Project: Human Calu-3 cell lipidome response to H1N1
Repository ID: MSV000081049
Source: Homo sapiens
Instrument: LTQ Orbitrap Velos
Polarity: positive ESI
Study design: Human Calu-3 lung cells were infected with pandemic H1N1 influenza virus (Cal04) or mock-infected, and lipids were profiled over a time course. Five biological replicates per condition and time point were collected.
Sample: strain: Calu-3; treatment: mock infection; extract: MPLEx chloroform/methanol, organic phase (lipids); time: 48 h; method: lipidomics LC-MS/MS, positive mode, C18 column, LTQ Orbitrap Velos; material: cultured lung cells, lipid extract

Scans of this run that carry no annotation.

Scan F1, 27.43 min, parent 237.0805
mass/charge	Rel. Int.
195.0336	999
116.9667	772
134.9769	106
237.0794	93
152.9872	27

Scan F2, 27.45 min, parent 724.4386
mass/charge	Rel. Int.
637.3330	999
184.0709	517
581.2729	422
353.1818	231
361.2684	169
146.9801	165
120.9646	97
185.0741	81
681.4727	78
204.0045	74
525.2132	65
133.0840	56
607.4857	52
604.5356	49
164.0062	49
222.1581	48
704.8534	46
283.9432	44
566.7781	44
453.8851	43
252.8070	41
184.7962	40

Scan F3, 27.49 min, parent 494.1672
mass/charge	Rel. Int.
475.3521	999
476.4655	799
477.3138	243
339.4073	234
445.2062	213
449.7221	145
436.2231	116
338.3442	109
407.3563	79
459.3441	78
434.2354	76
410.0972	65
408.8907	62
309.9078	49
397.1674	48
467.5587	48
419.7289	47
184.1221	47
396.3066	46
349.1563	45
420.5066	44
478.0309	44

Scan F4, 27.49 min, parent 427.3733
mass/charge	Rel. Int.
111.0427	999
129.0530	659
101.0585	510
371.1944	87
324.3208	59
269.2076	59
147.0632	58
309.2064	32
109.0997	25
353.1898	25
327.7156	23
95.0843	20

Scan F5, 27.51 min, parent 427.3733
mass/charge	Rel. Int.
269.1808	999
287.2228	260
128.9928	113
409.3339	112
111.0965	49
410.3752	42
141.0766	32
367.2038	31
368.3065	29
371.1822	24

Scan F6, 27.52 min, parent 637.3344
mass/charge	Rel. Int.
353.1832	999
581.2767	896
637.3344	843
525.2151	235
165.0290	138
297.1213	118
581.2067	83
241.0591	73
525.1512	53
393.0817	44
229.0956	22
239.0798	21

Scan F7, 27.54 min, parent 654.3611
mass/charge	Rel. Int.
637.2966	999
598.2705	539
375.8796	233
552.4510	220
433.8487	220
633.5862	220
551.3748	212
388.4730	208
175.2085	208
599.1377	207
150.9547	196
268.1010	185
201.0673	178

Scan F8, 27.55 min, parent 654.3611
mass/charge	Rel. Int.
637.2751	999
598.3121	106
638.0167	24

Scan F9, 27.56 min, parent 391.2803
mass/charge	Rel. Int.
279.0686	999
148.9126	670
260.9427	235
113.0624	192
166.9909	149
373.2467	136
71.0940	72
251.0067	52
355.3345	40

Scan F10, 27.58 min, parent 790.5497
mass/charge	Rel. Int.
605.6241	999
731.5751	291
773.5865	191
772.5481	164
184.0667	144
591.4216	118
733.3822	87
703.4526	71
716.6367	69
185.0824	68
650.5133	62
730.6088	58
763.3994	52
747.4454	51
754.8224	42
607.6761	39
623.4464	38
182.1131	37
310.1361	36
658.5183	34
770.2726	32
441.2462	32

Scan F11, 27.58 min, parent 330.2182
mass/charge	Rel. Int.
312.3219	999
270.2389	161
282.3126	129
294.3105	98
98.9830	95
265.9393	76
95.0847	59
148.0943	55
109.0996	53
210.0965	48
227.1972	45
123.1153	42
304.9391	28
269.2650	27
284.1948	27
106.0002	23
209.8943	23

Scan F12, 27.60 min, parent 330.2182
mass/charge	Rel. Int.
312.2655	999
270.3361	184
313.2754	108
253.9851	61
183.1479	35
272.2221	33
253.0402	22
198.1025	22
302.8311	21

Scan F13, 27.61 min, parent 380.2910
mass/charge	Rel. Int.
380.2902	999
268.1665	161
324.2286	116
212.1043	24

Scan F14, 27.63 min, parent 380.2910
mass/charge	Rel. Int.
268.1526	999
324.2435	719
212.1403	66
362.2622	49

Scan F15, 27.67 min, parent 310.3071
mass/charge	Rel. Int.
310.3064	999
228.2293	338

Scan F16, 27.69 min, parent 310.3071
mass/charge	Rel. Int.
228.2148	999
292.2774	323
293.2997	96
264.2172	60
282.3498	57
250.0963	43
283.2600	41
265.2069	40
206.0944	37
139.1688	37
210.1596	35
179.1391	30
252.1856	29
280.2379	28
251.1963	28
222.1787	27
275.1272	25
266.0092	23
226.2532	22
204.1632	22

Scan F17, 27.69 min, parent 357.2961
mass/charge	Rel. Int.
316.8540	999
115.0376	543
227.9223	481
267.9642	311
326.8489	253
287.0028	157
237.9184	123
276.8126	103
279.9547	66
296.2907	63
265.9375	47
268.9918	40
288.0015	38
286.8091	36
285.0075	36
276.8533	32
272.2957	29
109.1000	29
145.9765	28
157.9534	28
187.2062	27
214.2016	27

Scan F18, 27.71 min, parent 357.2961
mass/charge	Rel. Int.
245.1695	999
339.2093	417
115.0419	407
227.1399	143
132.9945	141
113.0874	103
283.2329	77
340.0357	61
297.1946	59
265.3278	58
296.2433	31
341.0472	27
301.2990	25
321.3217	24

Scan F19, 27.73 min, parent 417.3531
mass/charge	Rel. Int.
167.0719	999
399.3339	662
381.3122	286
149.0427	204
361.2241	179
307.2503	135
400.1945	129
131.0316	96
119.0209	82
357.2486	66
363.3324	61
289.2363	47
129.0388	45
332.0202	39
359.1236	37
373.4375	36
353.3155	35
340.0717	34
375.3366	29
343.1586	29
269.3026	28
165.1368	28

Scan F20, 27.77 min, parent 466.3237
mass/charge	Rel. Int.
294.3120	999
312.3221	431
448.3129	196
466.3226	195
392.2874	110
155.0084	37

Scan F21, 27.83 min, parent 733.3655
mass/charge	Rel. Int.
183.9731	999
576.2636	554
715.4984	319
716.5068	189
674.9413	152
637.4083	127
724.2510	112
647.7816	93
648.4554	69
635.6060	67
184.9803	64
672.7627	63
698.3942	61
701.3875	60
660.5017	58
499.3672	54
593.0560	54
591.6932	53
634.6216	53
677.5219	53
670.3135	50
671.3407	50

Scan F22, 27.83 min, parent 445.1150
mass/charge	Rel. Int.
311.2902	999
312.2939	304
105.0322	125
117.0686	62
359.0233	56
341.0131	54
149.0428	53
91.0530	51
105.0685	49
176.9901	27
129.0678	25

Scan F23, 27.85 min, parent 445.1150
mass/charge	Rel. Int.
311.3026	999
429.0551	967
312.2544	187
427.3355	130
341.0246	81
385.1270	45
360.0430	33
323.2881	33
436.7433	26
219.0753	25
342.0156	22
309.0980	20
205.0844	20

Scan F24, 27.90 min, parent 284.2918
mass/charge	Rel. Int.
266.1786	999
267.2476	737
239.2533	318
248.3131	302
224.2502	168
249.2991	130
205.2220	127
242.2057	122
210.1554	93
252.2054	84
223.2491	81
226.2634	69
238.2561	68
180.1115	68
177.1407	66
206.2064	65
178.2110	59
111.0716	54
137.1052	54
135.1176	50
228.1935	50
74.0947	47

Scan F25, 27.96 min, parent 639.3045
mass/charge	Rel. Int.
583.3004	999
582.2980	222
527.2771	57
394.0737	50
395.1830	46
581.3007	22
393.1719	20

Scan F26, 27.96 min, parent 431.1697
mass/charge	Rel. Int.
98.9831	999
161.0342	511
311.2905	220
431.1691	206
179.0445	196
208.9504	150
312.2940	109
225.0046	98
243.0151	70
210.9473	70
147.1150	69
375.1076	51
319.0452	33

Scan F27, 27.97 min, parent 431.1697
mass/charge	Rel. Int.
320.8869	999
318.9402	599
311.2521	343
375.0956	228
161.0131	151
312.2653	141
208.9210	113
225.0884	73
211.0058	46
342.9854	46
179.0439	34
413.3252	32

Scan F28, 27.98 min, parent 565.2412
mass/charge	Rel. Int.
565.2401	999
223.0489	263
279.1108	205
271.2020	200
509.1783	175
453.1171	165
215.1401	153
377.0866	132
335.1733	78
397.0551	62
159.0783	62
239.0436	57
321.0247	56
241.0592	43
243.1715	39
147.1149	38
213.1602	34
193.0389	29
297.1215	26
175.0135	26
231.0758	21
433.1497	15

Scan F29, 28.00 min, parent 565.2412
mass/charge	Rel. Int.
509.1756	999
335.1180	290
279.0339	119
271.2767	117
453.0913	111
371.0155	86
547.4554	67
548.4006	60
241.2248	53
377.0988	41
243.1838	32
215.1151	32
507.1940	32
223.0531	24

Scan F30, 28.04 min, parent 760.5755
mass/charge	Rel. Int.
183.9602	999
525.3252	150
631.3496	116
575.6208	102
743.5148	73
742.3950	70
524.2224	63
675.1813	54
700.4813	51
505.1784	46
547.3232	41
281.1111	37
606.5753	32
630.2932	32
504.2786	32
503.3126	31
702.4785	30
676.3767	29
184.8412	27
686.8201	27
701.5814	26
659.4629	25

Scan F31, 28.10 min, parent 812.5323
mass/charge	Rel. Int.
725.5526	999
605.5857	802
207.9227	704
627.5774	537
714.5515	446
794.4526	127
645.7307	119
754.6692	106
752.3115	103
753.5540	102
727.4850	96
594.3870	79
606.2686	62
726.6215	46
671.4106	45
766.3407	42
184.0350	38
776.4329	36
795.6360	34
364.3330	33
688.6409	28
716.4115	27

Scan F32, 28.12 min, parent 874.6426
mass/charge	Rel. Int.
689.7236	999
787.5250	262
856.6975	187
789.2155	79
815.5608	77
590.2704	66
857.8727	66
690.5029	63
754.6180	61
831.7191	46
838.2511	39
814.6606	35
789.9615	32
444.3659	30
816.5884	30
691.5386	29
604.4368	25
184.1781	24
443.7178	24
609.5021	23
833.3802	23
763.3539	22

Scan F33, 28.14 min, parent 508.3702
mass/charge	Rel. Int.
508.3626	999
490.4600	591
240.0684	201
491.4128	194
452.2949	74
421.2079	71
181.0589	60
445.3919	58
450.2538	54
453.1868	47
184.0699	46
478.4709	43
104.0877	41
449.3725	37
423.0023	32
463.3959	30
307.2869	28
436.6541	28
444.6521	27
420.2180	27
361.2981	27
348.3263	23

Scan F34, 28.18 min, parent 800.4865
mass/charge	Rel. Int.
184.0724	999
782.6877	999
741.6138	391
715.3621	285
592.5983	282
742.4690	232
615.2916	203
207.9384	198
740.3563	196
768.3684	183
499.1483	174
617.5530	164
582.2510	156
496.2829	148
283.1562	145
489.2109	144
498.2976	139
785.3031	132
360.8617	130
483.4754	117
667.8815	111
236.1036	110

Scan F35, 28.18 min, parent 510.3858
mass/charge	Rel. Int.
104.1059	999
510.3848	315
184.0710	220
124.9984	41

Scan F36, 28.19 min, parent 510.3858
mass/charge	Rel. Int.
492.3827	999
493.4356	996
104.0835	805
449.3561	675
451.2779	313
184.1262	185
467.3723	137
465.7808	133
452.3123	118
327.3940	111
466.4307	110
501.9029	104
433.4632	91
454.1508	81
425.3351	71
450.3117	69
453.0820	69
238.9909	50
283.1880	46
475.0960	43
227.1515	43
446.9094	43

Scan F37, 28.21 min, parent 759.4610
mass/charge	Rel. Int.
524.2965	999
630.2451	764
468.2580	335
219.1899	207
183.9637	203
686.2747	193
742.2618	131
217.1355	108
605.5952	47
628.8362	45
281.0299	39
699.4789	34
504.0375	32
522.8419	28
306.1400	28
574.1643	27
564.4044	24
185.0505	23
503.2201	21

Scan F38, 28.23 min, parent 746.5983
mass/charge	Rel. Int.
183.9989	999
605.5072	212
728.5737	71
729.3768	71
703.6901	40
547.3667	37
339.4113	25
184.9509	23
463.3638	23
702.2661	22
561.4611	21
648.6691	20

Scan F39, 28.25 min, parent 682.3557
mass/charge	Rel. Int.
665.6008	999
637.4183	914
664.3984	526
673.6688	287
663.5601	277
624.5259	221
619.3409	211
649.8062	179
597.2606	174
536.6255	170
622.4400	160
646.6707	150
626.3777	125
621.5303	123
659.4607	122
606.5244	121
638.2831	118
600.2505	109
654.3999	107
623.4983	100
412.9744	90
235.0919	89

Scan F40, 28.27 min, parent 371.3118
mass/charge	Rel. Int.
259.1408	999
353.2420	902
328.9680	416
355.0266	333
241.1559	306
128.9980	253
147.0845	216
195.0500	94
295.0703	69
311.1001	55
354.1314	41
268.1605	40
283.2203	29
286.8249	22
111.0723	22
330.0528	22
309.2396	22
269.1453	21
279.2896	20

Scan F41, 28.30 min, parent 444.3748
mass/charge	Rel. Int.
311.2387	999
426.4262	109
427.4027	105
385.2092	104
384.4632	66
325.3757	54
312.1304	52
343.0075	36
310.1213	36
188.1281	26
394.9179	24
356.9418	23
270.2576	23

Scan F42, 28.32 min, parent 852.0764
mass/charge	Rel. Int.
835.1643	999
793.7306	658
834.4249	268
667.5685	169
764.5022	167
833.6586	155
792.7212	132
765.5526	125
645.6464	113
763.5112	89
769.6809	77
184.0658	76
766.7509	69
809.5919	66
633.5602	61
820.8602	56
776.6488	51
647.7171	49
653.7799	47
668.6641	44
716.2111	43
767.5103	43

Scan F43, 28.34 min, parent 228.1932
mass/charge	Rel. Int.
211.0922	999
193.1100	830
175.0988	330
210.1322	138
151.0581	26

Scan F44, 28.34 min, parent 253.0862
mass/charge	Rel. Int.
168.9818	999
229.9205	710
108.9253	455
195.0336	403
116.9667	339
239.9159	221
132.9614	186
193.0002	166
150.9539	145
211.0278	139
109.0997	109
126.9356	104
95.0848	90
235.1650	80
235.2008	60
123.1156	55
150.9711	52
235.1238	51
196.1661	48
217.1919	46
138.9909	46
211.9097	45

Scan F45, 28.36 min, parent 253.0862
mass/charge	Rel. Int.
235.1194	999
194.9380	998
210.8746	894
193.0250	372
217.2437	200
206.9654	140
137.0902	136
175.0292	119
197.1418	109
177.0753	95
168.9430	90
151.1050	82
209.2024	75
165.0834	74
125.0487	52
179.0963	51
181.1732	44
146.9902	43
225.2815	43
156.1610	39
194.1697	36
157.0421	36

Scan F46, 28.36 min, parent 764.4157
mass/charge	Rel. Int.
546.2501	999
219.1715	903
764.4155	834
328.0864	580
285.0812	475
242.0756	210
736.4205	153
300.0919	132
184.0710	125
518.2565	86
241.1534	69
327.1639	56
216.0969	49
203.1407	23

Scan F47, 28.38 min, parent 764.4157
mass/charge	Rel. Int.
546.2911	999
736.4276	222
547.3090	201
328.0897	143
737.5273	76
285.0314	53
705.4564	27
746.6107	23
579.5909	22
747.6200	22
708.3668	20

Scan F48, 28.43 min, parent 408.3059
mass/charge	Rel. Int.
136.0410	999
149.1306	440
109.0999	412
95.0845	379
121.0997	345
123.1154	322
135.1152	265
107.0844	205
137.1307	170
119.0147	136
163.1461	131
93.0689	122
203.1764	91
217.1923	82
177.1616	82
147.1150	75
191.1771	72
161.1304	70
97.1002	62
205.1917	61
189.1614	54
273.2545	53

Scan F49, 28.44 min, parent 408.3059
mass/charge	Rel. Int.
135.9528	999
273.2246	892
391.2954	469
305.1736	357
217.1496	350
163.0672	335
191.1426	240
177.0439	237
221.0703	226
250.1520	220
390.1855	215
362.3019	203
266.1306	192
149.0463	159
189.1374	145
120.9340	112
203.1377	111
123.1049	97
307.2635	93
109.1346	87
135.1469	84
249.1447	83

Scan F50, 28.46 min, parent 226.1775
mass/charge	Rel. Int.
208.1176	999
209.0695	574
191.0525	350
173.0871	225
163.1599	21

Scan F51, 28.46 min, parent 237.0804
mass/charge	Rel. Int.
195.0337	999
116.9667	808
134.9770	107
237.0808	72
152.9873	28

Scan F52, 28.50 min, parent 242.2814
mass/charge	Rel. Int.
225.2058	999
224.1577	481
207.1248	115
182.0385	46
208.1202	30
197.2026	21
171.1806	20

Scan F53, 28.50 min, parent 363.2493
mass/charge	Rel. Int.
149.0216	999
322.8487	727
307.1057	279
123.1150	274
307.2596	252
251.1208	246
133.0838	243
109.0998	235
251.0441	212
345.3085	205
271.9593	202
332.8416	173
163.1451	163
168.9470	154
316.0914	132
191.9426	114

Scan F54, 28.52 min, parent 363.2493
mass/charge	Rel. Int.
246.9836	999
149.0259	277
99.0714	144
345.3262	112
265.0699	105

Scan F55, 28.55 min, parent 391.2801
mass/charge	Rel. Int.
279.1222	999
148.8955	598
373.3350	408
261.0300	287
113.0390	237
166.9658	154
374.2610	140
250.9492	89
277.2490	84
348.2195	80
332.8837	79
331.1853	48
285.0334	47
177.1377	41
328.1812	33
359.1707	31
283.1881	29
350.3267	29
269.0993	29
361.3984	27
372.3100	23
165.0553	23

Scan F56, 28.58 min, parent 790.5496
mass/charge	Rel. Int.
605.6265	999
772.6884	172
184.0704	161
731.5811	108
591.3329	83
754.4647	46
477.3951	42
782.4845	36
773.6230	35
758.4949	31
608.7079	29
737.4773	29
732.3846	28
653.7182	27
755.4473	26
649.7377	25
613.6197	24
550.3667	23
365.3881	22
692.7334	22
658.4510	22
651.4266	22

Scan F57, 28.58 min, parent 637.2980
mass/charge	Rel. Int.
637.2972	999
581.2349	586
525.1727	238
393.0818	132
449.1429	66
337.0193	61
469.1118	38
184.0708	26
147.1151	19
353.1834	16
239.0439	15
271.2018	12

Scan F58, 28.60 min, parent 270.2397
mass/charge	Rel. Int.
229.9207	999
239.9160	309
270.2391	261
175.1459	193
193.1561	132
158.1520	94
109.1000	92
211.9098	91
228.1930	89
95.0845	72
211.1663	71
181.0311	56
179.0331	52
97.1001	32
230.9250	25
133.0996	25
151.1463	24
138.9910	24
252.9354	21
119.0843	21
147.1151	20

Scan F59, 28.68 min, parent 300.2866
mass/charge	Rel. Int.
283.2056	999
282.1544	417
240.0147	89
269.7209	61
212.1037	33
265.1296	32
258.1521	30
259.1835	24
287.7266	24
145.8706	21

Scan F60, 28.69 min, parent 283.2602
mass/charge	Rel. Int.
265.1764	999
266.1903	223
247.3067	187
248.2269	100
223.2068	87
227.1794	62
195.1106	57
133.0464	45
89.0407	44
199.1810	39
213.1856	34
157.0107	31
151.1340	31
185.1342	31
177.1324	29
225.0732	26
95.1240	21

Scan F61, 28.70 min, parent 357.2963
mass/charge	Rel. Int.
316.8541	999
267.9644	377
115.0375	360
326.8493	284
227.9223	138
298.8417	52
237.9176	47
287.0032	41
317.8564	40
279.9539	31
265.9378	29
276.8131	26
95.0840	25
296.2901	24
268.9724	22

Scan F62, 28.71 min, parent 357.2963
mass/charge	Rel. Int.
245.1935	999
339.2825	461
115.0352	445
133.0246	249
227.1792	247
265.2930	117
340.2346	97
297.1406	95
315.1156	90
283.1173	66
87.0764	53
279.2026	46
299.2066	40
298.1986	35
311.2519	32
217.0507	31
269.0130	30
239.2121	29
275.3009	29
287.2622	28
257.1862	23
296.3051	23

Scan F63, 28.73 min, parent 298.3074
mass/charge	Rel. Int.
280.2417	999
281.2887	779
263.1853	474
211.2110	246
256.2169	177
252.2965	170
210.0984	151
69.0914	132
213.0291	127
239.9501	122
238.1343	117
244.2029	104
229.2672	102
191.2328	101
148.0742	95
207.0740	86
248.1427	82
228.1843	78
254.2020	77
199.2061	76
192.9957	68
237.2054	63
